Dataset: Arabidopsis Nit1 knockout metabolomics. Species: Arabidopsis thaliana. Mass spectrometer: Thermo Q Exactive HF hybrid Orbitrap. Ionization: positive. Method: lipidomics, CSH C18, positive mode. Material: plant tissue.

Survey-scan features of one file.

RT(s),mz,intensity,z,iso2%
645,778.7448,4.8e5,1,-
646,992.8446,4.0e6,1,34
646,747.6091,1.2e6,1,20
646,824.7718,7.7e5,1,-
646,997.8000,2.2e6,1,30
646,850.7878,4.9e5,1,-
647,902.8186,6.4e5,-,-
647,876.8028,5.3e5,1,-
648,409.3835,9.2e5,1,-
648,903.8216,4.6e5,1,-
649,130.1615,5.1e5,-,-
650,830.7768,6.1e5,1,-
652,424.7943,2.1e6,2,-
652,848.5815,6.8e5,1,24
653,279.1776,4.6e5,-,-
654,411.7864,2.1e6,2,-
654,317.1153,6.5e5,-,-
655,226.9517,1.0e6,-,-
655,822.5660,8.9e5,-,-
655,209.0812,1.6e6,1,-
655,191.0706,1.4e6,1,-
655,167.0341,6.2e5,-,-
655,983.8212,1.0e6,1,31
655,701.6227,6.0e5,1,-
657,978.8654,2.9e6,1,31
657,939.9127,9.4e5,-,-
657,872.8449,9.1e5,1,-
657,890.7638,5.9e5,1,26
657,696.6669,5.8e5,1,-
658,871.8417,3.8e6,-,-
658,868.8280,9.4e5,-,-
658,940.9172,5.6e5,-,-
659,913.7788,2.0e6,1,19
659,830.7767,1.0e6,1,17
659,806.5347,8.9e5,1,26
659,613.5720,7.1e5,1,-
659,423.3993,5.7e5,1,-
659,403.7708,7.3e5,2,-
663,823.7317,5.3e6,1,18
663,562.5358,1.0e6,1,-
663,844.7924,9.4e5,1,-
663,395.3679,6.9e5,1,-
663,463.4303,6.7e5,1,-
663,839.7055,5.8e5,1,15
663,327.3050,5.4e5,-,-
666,130.1615,5.3e5,-,-
666,150.0269,4.7e6,-,-
666,425.8021,3.8e6,2,-
666,410.7787,6.7e5,2,-
666,132.1385,6.2e5,-,-
666,780.7607,5.2e5,-,-
667,908.8235,3.0e6,1,-
667,913.7787,1.0e6,1,-
667,850.5976,9.1e5,1,20
669,397.3836,1.8e6,1,-
669,562.5356,1.3e6,1,-
669,1025.8316,2.2e6,1,29
669,852.8036,4.9e5,1,-
670,747.6091,1.6e6,1,18
670,953.8106,1.1e6,1,31
670,380.2800,9.0e5,-,-
670,327.3051,7.3e5,-,-
670,279.1415,6.1e5,-,-
670,285.2582,4.9e5,1,-
670,681.6345,4.7e5,1,-
672,404.7786,1.8e6,2,-
672,808.5504,1.6e6,1,16
673,214.0743,6.3e5,-,-
674,858.8078,1.1e6,1,24
674,214.1056,6.5e5,-,-
674,214.0321,4.6e5,-,-
675,236.0728,1.6e6,-,-
677,722.6825,4.0e6,1,15
677,727.6379,2.0e6,1,16
677,915.7943,1.6e6,1,23
677,613.5719,5.7e5,1,-
678,1006.8966,1.3e6,1,45
678,411.7864,1.1e6,-,-
678,424.7940,6.9e5,2,-
679,846.8080,1.2e6,1,26
680,413.8019,1.1e6,2,-
680,369.3527,4.8e5,-,-
680,826.5973,4.6e5,-,-
681,413.2669,3.5e6,1,4
681,302.1449,2.3e6,-,-
681,216.9231,9.3e5,-,-
683,858.8080,1.8e6,1,24
683,863.7636,5.7e5,1,-
683,898.8389,3.3e6,1,25
683,903.7943,8.8e5,1,25
683,492.4054,5.9e5,-,-
683,352.2489,5.5e5,1,-
684,912.8463,6.7e5,-,-
685,279.1740,5.1e5,-,-
685,910.8392,3.4e6,1,-
685,915.7940,9.6e5,1,-
686,784.5501,3.0e6,1,13
686,392.7785,2.2e6,2,-
686,545.5092,2.0e6,-,-
686,846.8081,2.0e6,1,21
686,851.7630,1.0e6,1,20
687,546.5123,1.1e6,-,-
687,130.1615,5.3e5,-,-
689,997.8151,7.1e5,1,35
689,681.6345,2.4e6,1,18
689,425.8020,1.2e6,2,-
689,698.6613,6.9e5,1,-
690,144.1750,7.7e5,-,-
691,1004.9057,5.4e5,-,-
692,545.5090,1.0e6,1,6
692,880.8343,5.7e5,1,-
695,323.1970,6.5e5,-,-
695,279.1776,5.5e5,-,-
695,279.1739,4.7e5,-,-
695,397.3835,5.4e5,1,-
695,214.0743,8.0e5,-,-
697,141.0006,4.6e6,-,-
697,1059.0001,7.1e5,-,-
697,891.7944,7.0e5,1,24
697,131.1626,2.8e6,-,-
697,404.7786,7.6e5,2,-
698,808.5502,1.0e6,1,-
698,613.5717,6.6e5,-,-
698,886.8388,4.5e6,1,23
698,848.8232,1.6e6,1,22
698,367.2679,1.2e6,-,-
698,912.8550,8.7e5,1,-
698,1060.0032,6.9e5,1,-
699,1016.9174,1.2e6,1,-
699,751.7085,8.4e5,-,-
699,745.6276,1.1e6,1,-
699,304.2079,7.6e5,-,-
700,367.4069,1.4e6,-,-
700,147.1170,4.9e6,-,-
700,181.1710,3.6e6,2,-
700,181.1762,2.3e6,-,-
700,707.6725,2.2e6,1,-
700,181.4218,2.1e6,-,-
700,386.3783,2.0e6,1,-
700,205.1955,1.9e6,-,-
700,273.2579,1.7e6,-,-
700,217.1953,1.5e6,-,-
700,181.4269,1.4e6,-,-
700,378.1733,8.4e5,-,-
700,360.8360,8.1e5,-,-
700,193.1955,7.8e5,-,-
700,175.1484,4.6e6,1,-
700,135.1170,4.4e6,1,-
700,257.2267,4.0e6,1,-
700,203.1798,3.7e6,1,-
700,219.2111,3.4e6,-,-
700,259.2424,3.0e6,1,-
700,149.1328,3.0e6,-,-
700,233.2268,2.6e6,-,-
700,189.1640,2.5e6,-,-
700,287.2737,2.4e6,1,-
700,229.1955,2.2e6,-,-
700,313.2892,2.2e6,-,-
700,247.2425,1.7e6,-,-
700,285.2580,1.7e6,-,-
700,215.1798,1.6e6,-,-
700,367.4133,1.4e6,-,-
700,725.6254,1.3e6,-,-
700,133.1013,1.3e6,-,-
700,245.2267,1.0e6,-,-
700,301.2893,1.0e6,-,-
700,241.1952,9.7e5,-,-
700,163.1483,9.1e5,-,-
700,201.1641,9.0e5,-,-
700,271.2423,8.5e5,-,-
700,378.1859,8.3e5,-,-
700,299.2738,8.2e5,-,-
700,179.1797,7.6e5,-,-
700,145.1014,7.5e5,-,-
700,737.6957,7.1e5,-,-
700,165.1639,7.0e5,-,-
700,159.1171,7.0e5,-,-
700,131.0857,6.5e5,-,-
700,261.2582,6.2e5,-,-
700,447.3478,5.9e5,-,-
700,207.2111,5.3e5,-,-
700,177.1643,5.2e5,-,-
703,812.5810,9.7e5,1,-
703,886.8387,2.9e6,1,21
703,406.7941,5.7e5,-,-
703,912.8544,5.1e5,-,-
703,130.1616,4.9e5,-,-
705,214.0804,2.0e6,-,-
705,681.6347,4.5e6,1,14
705,952.8861,2.7e6,1,34
705,931.8266,8.8e5,1,32
705,891.7947,4.8e5,1,-
706,698.6615,1.3e6,1,24
707,784.5501,1.4e6,1,12
707,1006.9209,6.6e5,1,-
707,226.9516,6.4e5,-,-
707,1005.9137,6.0e5,-,-
707,244.7210,4.9e5,-,-
707,1000.8349,4.8e5,-,-
708,392.7786,1.0e6,2,-
709,874.8389,1.1e6,1,20
709,545.5091,9.1e5,1,-
709,919.8259,7.9e5,1,10
709,216.9231,6.3e5,-,-
709,619.6183,5.6e5,1,-
711,413.2668,3.6e6,1,2
711,966.9019,1.8e6,1,26
711,908.8663,1.3e6,1,19
711,940.8854,7.5e5,-,-
711,324.2173,6.1e5,-,-
711,317.1152,5.2e5,1,-
711,279.1740,5.2e5,-,-
713,941.8890,6.3e5,-,-
713,874.8386,5.0e5,-,-
714,749.6971,1.2e6,1,-
714,766.7237,4.7e5,1,-
714,1049.9044,2.9e6,1,30
714,824.8229,9.9e5,1,16
716,1127.0633,2.2e6,1,45
717,812.5814,5.2e5,1,-
718,914.8704,4.7e6,1,-
718,369.3522,1.2e6,1,-
718,864.8546,1.0e6,1,28
718,919.8262,7.2e5,1,-
718,784.5500,6.4e5,1,-
718,613.5722,6.2e5,1,-
718,681.6346,4.8e6,1,16
718,959.8570,3.8e6,1,28
718,698.6612,1.9e6,1,-
718,985.8731,8.4e5,1,-
719,1017.7876,2.0e6,2,-
719,619.6184,1.2e6,1,7
719,1017.2895,9.6e5,-,-
719,921.8403,6.8e5,1,-
719,1006.8928,5.9e5,1,-
720,988.8055,8.4e5,2,-
720,149.0166,4.6e5,-,-
720,545.5094,5.6e5,-,-
720,987.8055,5.2e5,-,-
720,902.8706,4.8e5,-,-
721,994.9335,4.3e6,1,29
721,1051.9203,2.5e6,1,30
721,1020.9490,1.8e6,1,27
721,434.8255,8.5e5,2,-
721,766.7239,8.5e5,1,-
721,868.6444,8.1e5,1,18
721,749.6973,2.4e6,1,19
721,1054.2994,1.7e6,2,-
722,214.1016,1.4e6,-,-
722,1024.3151,8.1e5,2,-
722,968.9185,5.0e5,-,-
722,969.9217,4.9e5,-,-
723,852.8544,6.6e5,1,-
724,1091.3081,2.2e6,2,-
724,1061.8255,1.2e6,2,-
724,397.3836,6.6e5,1,-
724,980.9387,5.4e5,1,-
725,896.6751,1.2e6,1,-
725,448.8413,1.1e6,2,-
725,1113.0110,8.2e5,1,39
725,1008.9492,6.7e5,1,54
725,681.6348,2.7e6,1,16
725,1099.8342,2.6e6,2,-
725,1128.3179,2.5e6,2,-
725,1098.8348,1.4e6,-,-
725,987.8882,1.4e6,1,38
725,918.9018,1.3e6,1,26
725,613.5718,1.1e6,1,-
725,698.6612,9.3e5,1,-
725,947.8562,6.9e5,-,-
726,619.6186,1.6e6,1,-
726,132.1385,8.2e5,-,-
726,434.8255,6.1e5,-,-
726,868.6448,6.1e5,1,-
727,1165.3268,3.9e6,-,-
727,1135.8439,1.9e6,2,-
727,445.3682,9.6e5,-,-
727,129.6448,5.8e5,-,-
727,1048.9800,3.3e6,1,33
727,749.6970,1.7e6,1,19
727,545.5091,7.3e5,-,-
727,932.9156,6.2e5,1,-
728,985.9507,3.6e6,1,-
728,1172.8525,1.4e6,2,-
728,1027.9194,1.3e6,1,37
728,766.7238,7.8e5,1,-
728,1176.3506,5.8e5,-,-
728,687.6814,5.7e5,1,-
728,543.4934,9.1e5,-,-
728,535.4309,1.3e6,1,15
729,1115.0275,9.6e5,1,35
729,462.8569,5.2e5,-,-
729,924.7067,4.8e5,1,-
729,149.0165,4.7e5,-,-
729,896.6748,6.6e5,1,-
730,996.9490,1.8e6,1,27
730,1036.9805,5.1e5,1,-
730,448.8414,5.1e5,2,-
730,613.5719,1.0e6,1,-
731,970.9332,5.2e6,1,25
731,1010.9645,4.7e6,1,25
731,920.9174,3.3e6,1,25
731,619.6190,6.6e5,1,-
731,397.3835,1.3e6,1,-
732,749.6966,6.7e5,1,-
732,986.9634,5.5e5,1,-
732,960.9486,2.7e6,1,27
733,1092.0294,6.9e5,1,-
733,1091.0271,6.3e5,-,-
733,141.0006,4.6e6,-,-
734,1038.9960,4.3e6,1,34
734,492.4054,1.4e6,1,-
734,1065.0112,1.3e6,1,38
734,613.5716,9.0e5,-,-
734,614.5752,6.4e5,-,-
734,681.6346,9.9e5,-,-
735,211.1939,1.5e6,1,-
735,948.9486,7.6e5,1,-
735,1079.0280,1.4e6,1,32
736,988.9799,1.5e6,1,26
736,397.3835,8.0e5,1,-
737,850.6190,7.0e5,-,-
737,1067.0274,4.1e6,1,36
737,1026.9958,2.5e6,1,44
737,225.2096,1.1e6,-,-
737,149.0301,5.3e5,-,-
737,613.5720,5.0e5,-,-
738,1107.0580,6.6e5,1,-
739,367.3364,1.0e6,1,-
740,214.0707,4.7e5,-,-
740,132.1385,9.2e5,-,-
740,1055.0274,5.0e5,1,49
741,681.6345,1.2e6,1,15
741,478.3899,5.2e6,1,6
741,1135.0894,1.8e6,1,39
741,381.2837,5.6e5,-,-
741,543.4929,5.1e5,-,-
742,1027.9799,4.1e6,1,25
742,659.6347,3.1e6,1,10
742,1115.0849,1.6e6,1,37
742,214.1057,7.6e5,-,-
742,214.1479,4.6e5,-,-
742,1049.9619,3.1e6,1,32
743,279.1455,7.3e5,-,-
743,149.0307,5.0e5,-,-
743,1123.0902,1.7e6,1,40
743,212.0748,4.6e5,-,-
744,1163.1212,2.6e6,1,40
744,1033.0433,8.3e5,1,-
744,209.0812,2.9e6,1,-
744,367.2679,2.5e6,-,-
744,281.1654,2.3e6,-,-
744,338.3421,7.9e5,-,-
744,149.0171,6.5e5,-,-
745,159.0113,1.7e6,-,-
745,1151.1214,1.3e6,1,41
745,265.1440,5.4e5,-,-
746,213.1913,6.2e5,-,-
746,1191.1504,5.8e5,1,-
747,131.1629,4.1e6,-,-
747,532.4403,7.0e5,-,-
747,1179.1519,6.3e5,-,-
748,380.2801,1.9e6,-,-
748,323.1971,1.0e6,-,-
748,132.1385,1.0e6,-,-
748,283.2750,5.0e5,-,-
749,131.1626,4.3e6,-,-
753,338.2333,6.4e5,-,-
753,121.0287,5.5e5,-,-
754,144.1750,1.1e6,-,-
754,149.0307,5.3e5,-,-
755,130.1618,8.6e5,-,-
756,191.0706,2.8e6,-,-
756,167.0341,1.3e6,-,-
756,151.0276,5.3e5,-,-
757,159.0306,1.0e6,-,-
757,435.3224,5.0e5,1,-
758,210.0843,4.8e5,-,-
758,371.2410,4.6e5,-,-
759,352.2489,1.0e6,-,-
759,414.2703,1.0e6,-,-
759,149.0170,6.0e5,-,-
759,277.9109,5.2e5,-,-
760,236.0721,3.1e6,1,4
760,229.1095,6.7e5,-,-
761,413.2669,3.6e6,-,-
761,131.1626,4.8e6,1,-
761,129.1025,8.0e5,-,-
762,216.9230,2.6e6,-,-
762,247.1671,2.5e6,1,-
762,156.1134,1.9e6,1,-
762,218.9202,8.8e5,-,-
762,317.1156,2.4e6,1,7
762,430.9146,2.3e6,-,-
762,362.9270,2.1e6,-,-
762,871.5747,1.4e6,1,-
762,420.8857,1.3e6,-,-
762,498.9022,1.2e6,-,-
762,294.9396,1.2e6,-,-
762,352.8982,1.1e6,-,-
